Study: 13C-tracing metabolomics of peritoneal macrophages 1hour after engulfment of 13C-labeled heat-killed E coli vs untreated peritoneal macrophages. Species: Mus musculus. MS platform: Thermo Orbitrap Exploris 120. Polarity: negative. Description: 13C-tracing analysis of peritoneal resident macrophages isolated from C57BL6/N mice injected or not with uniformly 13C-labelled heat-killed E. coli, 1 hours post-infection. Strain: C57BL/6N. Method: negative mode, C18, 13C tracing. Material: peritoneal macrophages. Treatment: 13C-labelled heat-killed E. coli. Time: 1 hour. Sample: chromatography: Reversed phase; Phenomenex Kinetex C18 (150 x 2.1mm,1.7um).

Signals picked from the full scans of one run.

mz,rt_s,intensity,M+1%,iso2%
98.025,94,1.6e5,-,-
78.919,95,6.1e5,-,-
80.917,95,6.4e5,-,-
134.895,95,2.4e5,-,-
98.025,96,1.5e5,-,-
121.030,96,1.1e5,-,-
134.895,97,2.0e5,-,-
112.986,97,1.7e5,-,-
116.972,98,1.0e5,-,-
80.917,98,6.2e5,-,-
112.986,98,1.7e5,-,-
146.966,98,1.4e5,-,-
103.040,98,3.8e5,-,-
185.082,100,1.4e5,-,-
317.977,100,1.1e5,-,-
217.003,100,9.2e5,-,-
177.968,100,3.4e5,-,-
127.076,100,9.5e4,-,-
78.919,100,6.1e5,-,-
213.077,100,5.5e5,10,-
87.009,100,3.2e5,-,-
203.092,100,2.9e5,9,-
245.103,101,7.9e5,9,-
134.047,101,5.3e5,-,-
259.082,101,1.9e5,9,-
199.007,101,1.7e5,-,-
229.072,101,1.0e5,-,-
97.041,101,9.9e4,-,-
183.066,101,1.7e5,-,-
241.072,101,2.6e5,10,-
229.108,102,7.5e5,13,-
145.087,102,3.4e5,7,-
186.114,102,1.3e5,-,-
164.072,102,1.3e5,-,-
247.119,102,3.4e5,-,-
87.009,102,2.9e5,-,-
293.151,102,1.5e5,-,-
137.024,102,1.4e5,-,-
214.119,102,1.2e5,-,-
267.081,102,2.7e5,-,-
204.124,102,1.3e5,-,-
165.019,102,1.2e5,-,-
199.098,102,6.5e5,9,-
159.103,102,3.8e5,12,-
155.108,102,1.2e5,-,-
263.140,103,2.6e5,-,-
243.171,103,9.7e5,14,-
327.135,103,5.7e5,-,-
85.029,103,4.2e5,-,-
213.012,103,2.2e5,-,-
185.028,103,2.5e5,-,-
283.083,103,1.8e5,-,-
261.134,104,8.2e5,-,-
255.087,104,5.2e5,13,-
233.103,104,1.3e5,-,-
253.108,104,9.0e4,-,-
207.012,104,7.5e5,-,-
153.092,104,2.8e5,-,-
111.082,104,1.0e5,-,-
503.213,104,9.7e4,-,-
277.156,104,1.0e6,17,-
182.010,104,4.4e5,-,-
157.087,104,3.7e5,-,-
106.041,104,2.0e5,-,-
459.187,104,9.9e4,-,-
361.150,105,7.3e5,16,-
231.160,105,2.3e5,-,-
219.087,105,1.9e5,-,-
231.124,105,1.8e5,-,-
411.166,105,1.1e5,-,-
353.160,105,1.1e5,-,-
275.150,105,8.0e5,16,-
295.122,105,5.1e5,-,-
213.113,105,4.1e5,-,-
183.103,105,3.4e5,-,-
263.150,105,1.8e5,-,-
503.250,105,1.2e5,-,-
425.182,105,1.1e5,-,-
517.229,105,9.3e4,-,-
439.197,105,9.3e4,-,-
441.177,105,9.1e4,-,-
293.107,105,2.1e5,-,-
203.129,105,1.9e5,-,-
205.144,105,1.5e5,-,-
217.072,105,1.3e5,-,-
397.187,105,1.2e5,-,-
485.239,105,1.2e5,-,-
457.244,105,1.1e5,-,-
469.208,105,1.1e5,-,-
455.193,105,1.1e5,-,-
483.224,105,9.9e4,-,-
513.234,105,9.0e4,-,-
165.056,105,4.5e5,-,-
347.135,105,4.3e5,-,-
214.145,105,3.8e5,-,-
210.041,105,2.8e5,-,-
263.114,105,2.4e5,-,-
277.129,105,2.4e5,-,-
364.125,105,1.3e5,-,-
515.250,105,1.2e5,-,-
217.108,106,9.6e5,-,-
234.064,106,6.4e5,-,-
333.192,106,5.1e5,-,-
408.151,106,3.9e5,-,-
323.090,106,3.1e5,-,-
189.113,106,2.6e5,-,-
337.106,106,1.3e5,-,-
463.091,106,1.3e5,-,-
422.167,106,1.2e5,-,-
411.202,106,1.1e5,-,-
350.109,106,3.3e5,-,-
159.066,106,3.3e5,-,-
381.132,106,2.6e5,-,-
242.070,106,2.1e5,-,-
441.213,106,1.6e5,-,-
168.067,106,1.4e5,-,-
302.169,106,9.4e4,-,-
395.148,106,9.3e4,-,-
333.156,106,9.1e5,19,-
245.139,106,7.5e5,13,-
247.072,106,4.2e5,-,-
483.152,106,4.0e5,-,-
231.087,106,3.3e5,-,-
253.047,106,3.2e5,-,-
391.161,106,1.6e5,-,-
321.192,106,1.5e5,-,-
263.186,106,1.5e5,-,-
262.138,106,1.1e5,-,-
293.140,106,1.1e5,-,-
189.077,107,7.1e5,-,-
201.113,107,6.8e5,14,-
261.098,107,3.8e5,-,-
247.119,107,3.2e5,-,-
396.151,107,2.1e5,-,-
247.082,107,2.0e5,-,-
510.183,107,2.0e5,-,-
514.325,107,1.6e5,-,-
360.138,107,1.1e5,-,-
369.132,107,1.0e5,-,-
149.061,107,9.0e5,-,-
519.149,107,5.2e5,24,-
321.111,107,1.9e5,-,-
391.234,107,1.7e5,-,-
157.069,107,1.1e5,-,-
422.131,107,1.1e5,-,-
427.234,107,1.0e5,-,-
229.145,107,6.8e5,16,-
391.197,107,4.4e5,-,-
181.087,107,3.0e5,-,-
315.657,107,2.8e5,-,-
511.184,107,2.2e5,-,-
348.130,107,2.0e5,-,-
261.171,107,1.8e5,-,-
163.076,107,1.8e5,-,-
632.322,107,1.7e5,-,-
466.193,107,1.5e5,-,-
394.136,107,1.4e5,-,-
355.019,107,9.1e4,-,-
375.166,107,9.5e5,21,-
115.076,107,8.7e5,-,-
285.134,107,8.5e5,20,-
359.135,107,6.3e5,-,-
392.156,107,5.7e5,-,-
197.118,107,3.0e5,-,-
380.051,107,2.0e5,-,-
311.113,107,1.9e5,-,-
334.115,107,1.7e5,-,-
353.032,107,1.5e5,-,-
193.087,107,1.4e5,-,-
343.176,108,9.2e5,17,-
329.124,108,5.8e5,-,-
305.124,108,5.6e5,-,-
197.082,108,5.3e5,-,-
365.137,108,4.9e5,29,28
303.109,108,4.9e5,-,-
271.155,108,4.4e5,-,-
406.172,108,3.7e5,-,-
243.087,108,3.2e5,-,-
379.153,108,3.0e5,-,-
167.071,108,2.8e5,-,-
307.096,108,2.6e5,-,-
169.051,108,2.4e5,-,-
141.092,108,1.9e5,-,-
293.080,108,1.7e5,-,-
98.025,108,1.7e5,-,-
276.058,108,1.7e5,-,-
141.056,108,1.4e5,-,-
135.043,108,1.1e5,-,-
377.182,108,8.8e5,23,-
225.113,108,5.9e5,-,-
289.166,108,4.1e5,-,-
447.224,108,3.4e5,-,-
262.096,108,3.1e5,-,-
498.290,108,2.8e5,-,-
321.081,108,2.3e5,-,-
118.927,108,2.0e5,-,-
175.080,108,1.9e5,-,-
199.061,108,1.4e5,-,-
378.141,108,1.3e5,-,-
393.132,108,1.3e5,-,-
